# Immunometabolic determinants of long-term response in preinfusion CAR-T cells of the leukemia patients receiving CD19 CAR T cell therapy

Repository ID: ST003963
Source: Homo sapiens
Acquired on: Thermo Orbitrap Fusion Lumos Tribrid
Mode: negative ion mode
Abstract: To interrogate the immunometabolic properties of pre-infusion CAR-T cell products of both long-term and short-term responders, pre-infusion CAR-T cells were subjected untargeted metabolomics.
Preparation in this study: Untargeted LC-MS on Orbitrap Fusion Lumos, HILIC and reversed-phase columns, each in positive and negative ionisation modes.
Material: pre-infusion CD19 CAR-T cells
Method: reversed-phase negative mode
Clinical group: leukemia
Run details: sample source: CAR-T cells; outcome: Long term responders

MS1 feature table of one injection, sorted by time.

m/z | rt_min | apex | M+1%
265.8510 | 2.23 | 5.6e4 | -
199.8063 | 2.24 | 3.9e5 | -
202.0547 | 2.24 | 1.0e5 | -
241.8922 | 2.25 | 1.4e5 | -
163.8472 | 2.26 | 7.6e4 | -
309.8567 | 2.26 | 5.0e4 | -
227.8945 | 2.27 | 1.6e5 | -
135.9022 | 2.27 | 1.5e5 | -
159.8603 | 2.27 | 1.2e5 | -
127.8704 | 2.28 | 1.9e5 | -
187.8738 | 2.29 | 6.4e4 | -
170.8711 | 2.29 | 5.4e4 | -
342.8251 | 2.32 | 6.0e4 | -
285.9088 | 2.32 | 5.4e4 | -
101.9412 | 2.32 | 5.2e4 | -
157.8633 | 2.33 | 2.1e5 | -
261.8511 | 2.33 | 1.4e5 | -
540.0539 | 2.34 | 1.2e5 | 20
129.9365 | 2.34 | 9.5e4 | -
219.8627 | 2.34 | 6.4e4 | -
151.0264 | 2.35 | 5.6e4 | -
197.9034 | 2.36 | 1.5e5 | -
202.0518 | 2.37 | 6.0e4 | -
202.0612 | 2.38 | 1.8e5 | -
161.8501 | 2.38 | 8.2e4 | -
229.8744 | 2.38 | 7.5e4 | -
196.0234 | 2.41 | 1.1e5 | -
290.8741 | 2.41 | 5.5e4 | -
288.8770 | 2.41 | 5.1e4 | -
272.9578 | 2.41 | 9.1e4 | -
227.9603 | 2.41 | 6.6e4 | -
112.9994 | 2.45 | 2.3e5 | -
118.9269 | 2.46 | 8.7e4 | -
102.9489 | 2.48 | 6.7e4 | -
199.9005 | 2.49 | 5.3e4 | -
233.9309 | 2.51 | 1.2e5 | -
118.9270 | 2.51 | 9.0e4 | -
239.9031 | 2.52 | 1.0e5 | -
129.9365 | 2.52 | 9.3e4 | -
352.8539 | 2.53 | 2.4e5 | 8
307.8562 | 2.54 | 1.4e5 | -
146.9388 | 2.55 | 3.3e5 | -
174.9563 | 2.55 | 2.5e5 | 3
198.9375 | 2.55 | 1.6e5 | -
179.9365 | 2.55 | 5.7e4 | -
158.9788 | 2.55 | 5.5e4 | -
420.8414 | 2.56 | 1.2e5 | 13
118.9270 | 2.56 | 8.5e4 | -
146.9661 | 2.63 | 6.1e4 | -
211.0136 | 2.66 | 1.2e5 | -
255.9382 | 2.67 | 1.9e5 | -
189.0320 | 2.68 | 2.8e5 | -
176.9795 | 2.68 | 1.6e5 | -
237.9719 | 2.68 | 1.2e5 | -
363.9952 | 2.68 | 9.1e4 | -
179.0032 | 2.68 | 8.7e4 | -
412.9353 | 2.68 | 7.5e4 | -
143.0264 | 2.68 | 6.4e4 | -
210.9401 | 2.69 | 1.9e5 | -
260.9621 | 2.69 | 1.7e5 | 10
309.0420 | 2.69 | 1.7e5 | -
241.0032 | 2.69 | 1.5e5 | -
271.9328 | 2.69 | 1.0e5 | -
153.8687 | 2.69 | 7.3e4 | -
279.8906 | 2.69 | 7.1e4 | -
272.9406 | 2.69 | 5.0e4 | -
239.9436 | 2.70 | 3.6e5 | -
462.0233 | 2.70 | 3.6e5 | 28
318.9973 | 2.70 | 3.4e5 | 9
294.0123 | 2.70 | 2.1e5 | -
331.9843 | 2.70 | 1.8e5 | 12
615.0044 | 2.70 | 1.4e5 | -
353.9664 | 2.70 | 1.0e5 | 12
593.0225 | 2.70 | 9.3e4 | 26
403.0947 | 2.70 | 8.2e4 | 15
281.0520 | 2.70 | 6.7e4 | -
243.9138 | 2.70 | 6.3e4 | -
415.9667 | 2.70 | 6.3e4 | 26
212.9374 | 2.70 | 5.4e4 | -
241.9407 | 2.71 | 1.5e5 | -
471.9785 | 2.71 | 1.4e5 | 24
228.9769 | 2.71 | 9.8e4 | -
516.9761 | 2.71 | 9.8e4 | 21
303.0251 | 2.71 | 9.3e4 | 20
201.6841 | 2.71 | 8.8e4 | -
202.0550 | 2.71 | 8.6e4 | -
201.9988 | 2.71 | 7.6e4 | -
219.0211 | 2.71 | 7.2e4 | -
261.9725 | 2.71 | 6.2e4 | -
202.0899 | 2.72 | 2.7e5 | -
281.0430 | 2.72 | 1.5e5 | 15
291.8918 | 2.72 | 1.3e5 | 16
808.3126 | 2.72 | 9.7e4 | -
301.0111 | 2.72 | 9.3e4 | -
409.1117 | 2.72 | 8.2e4 | 14
267.0541 | 2.72 | 6.2e4 | -
202.4721 | 2.72 | 6.1e4 | -
606.0567 | 2.72 | 5.7e4 | 32
295.0197 | 2.72 | 5.4e4 | -
539.9661 | 2.72 | 5.2e4 | -
499.0635 | 2.72 | 5.1e4 | -
298.0113 | 2.72 | 5.0e4 | -
616.0104 | 2.73 | 6.2e4 | 30
396.9402 | 2.73 | 6.1e4 | -
264.0717 | 2.74 | 1.4e5 | -
206.0214 | 2.74 | 1.1e5 | -
119.0321 | 2.75 | 1.9e5 | -
295.0013 | 2.75 | 1.5e5 | -
263.9715 | 2.75 | 6.3e4 | -
202.0579 | 2.76 | 1.3e5 | -
204.9961 | 2.76 | 9.3e4 | -
222.9695 | 2.76 | 5.8e4 | -
202.4751 | 2.77 | 7.7e4 | -
257.9350 | 2.77 | 6.0e4 | -
291.9827 | 2.77 | 5.8e4 | -
261.0529 | 2.77 | 5.5e4 | -
201.6866 | 2.77 | 5.1e4 | -
315.9493 | 2.77 | 5.0e4 | -
382.8947 | 2.78 | 8.1e4 | -
211.0136 | 2.79 | 1.2e5 | -
257.8192 | 2.79 | 1.1e5 | -
255.8222 | 2.79 | 1.0e5 | -
111.0200 | 2.80 | 1.1e5 | -
118.9270 | 2.81 | 7.3e4 | -
125.8733 | 2.82 | 1.9e5 | -
387.9849 | 2.83 | 9.8e4 | 16
279.0391 | 2.83 | 7.1e4 | -
367.9273 | 2.83 | 6.8e4 | -
289.0679 | 2.84 | 1.2e5 | 13
202.0559 | 2.84 | 7.6e4 | -
233.9309 | 2.85 | 1.1e5 | -
100.9337 | 2.85 | 5.3e4 | -
241.8922 | 2.86 | 8.9e4 | -
201.6828 | 2.86 | 5.6e4 | -
164.9573 | 2.86 | 5.5e4 | -
161.8501 | 2.86 | 5.5e4 | -
125.8733 | 2.88 | 2.2e5 | -
157.8633 | 2.88 | 1.5e5 | -
420.8413 | 2.89 | 1.0e5 | 14
307.8562 | 2.90 | 1.4e5 | -
227.8945 | 2.90 | 1.3e5 | -
135.9022 | 2.90 | 1.2e5 | -
173.9264 | 2.90 | 9.5e4 | -
352.8539 | 2.91 | 1.9e5 | 11
180.8999 | 2.91 | 7.8e4 | -
197.9034 | 2.92 | 1.1e5 | -
239.9031 | 2.92 | 1.1e5 | -
261.8511 | 2.92 | 9.1e4 | -
163.8471 | 2.92 | 5.3e4 | -
146.9236 | 2.92 | 5.3e4 | -
225.8974 | 2.93 | 3.9e5 | -
209.8335 | 2.93 | 1.5e5 | -
129.9365 | 2.93 | 7.9e4 | 15
192.9292 | 2.93 | 6.6e4 | -
217.8656 | 2.96 | 3.2e5 | -
159.8603 | 2.96 | 1.0e5 | -
229.8744 | 2.97 | 6.3e4 | -
302.0519 | 2.98 | 8.5e4 | 12
320.0625 | 2.99 | 1.1e5 | 13
202.0579 | 2.99 | 1.0e5 | -
144.9236 | 2.99 | 9.6e4 | -
285.9088 | 2.99 | 5.5e4 | -
258.9158 | 2.99 | 5.1e4 | -
231.9318 | 3.02 | 9.3e4 | -
127.8704 | 3.04 | 1.5e5 | -
111.0201 | 3.06 | 9.5e4 | -
201.6829 | 3.08 | 5.7e4 | -
130.0511 | 3.13 | 5.2e4 | -
124.0769 | 3.15 | 7.7e4 | -
221.8425 | 3.15 | 5.2e4 | -
118.9270 | 3.16 | 6.3e4 | -
202.0900 | 3.18 | 2.6e5 | -
202.4746 | 3.19 | 7.9e4 | -
202.0612 | 3.20 | 1.6e5 | -
111.0201 | 3.20 | 1.0e5 | -
398.9873 | 3.20 | 6.0e4 | -
114.0926 | 3.20 | 5.0e4 | -
142.0876 | 3.22 | 3.2e5 | 7
395.1439 | 3.22 | 3.2e5 | 17
244.0359 | 3.22 | 1.3e5 | -
271.0550 | 3.22 | 1.0e5 | -
306.0363 | 3.22 | 6.9e4 | -
322.0524 | 3.22 | 5.4e4 | -
270.0299 | 3.22 | 5.2e4 | -
426.0736 | 3.23 | 3.8e5 | 29
346.9192 | 3.23 | 3.1e5 | 12
320.9711 | 3.23 | 2.8e5 | 11
117.9288 | 3.23 | 2.4e5 | -
124.0770 | 3.23 | 1.8e5 | 10
168.0669 | 3.23 | 1.7e5 | -
373.1620 | 3.23 | 1.1e5 | 19
275.9734 | 3.23 | 1.0e5 | -
350.9132 | 3.23 | 9.6e4 | 12
462.0503 | 3.23 | 7.7e4 | 24
284.0544 | 3.23 | 7.6e4 | -
257.8194 | 3.23 | 7.4e4 | -
118.9270 | 3.23 | 5.9e4 | -
132.8680 | 3.23 | 5.4e4 | -
304.9768 | 3.23 | 5.2e4 | -
219.8456 | 3.24 | 7.9e4 | -
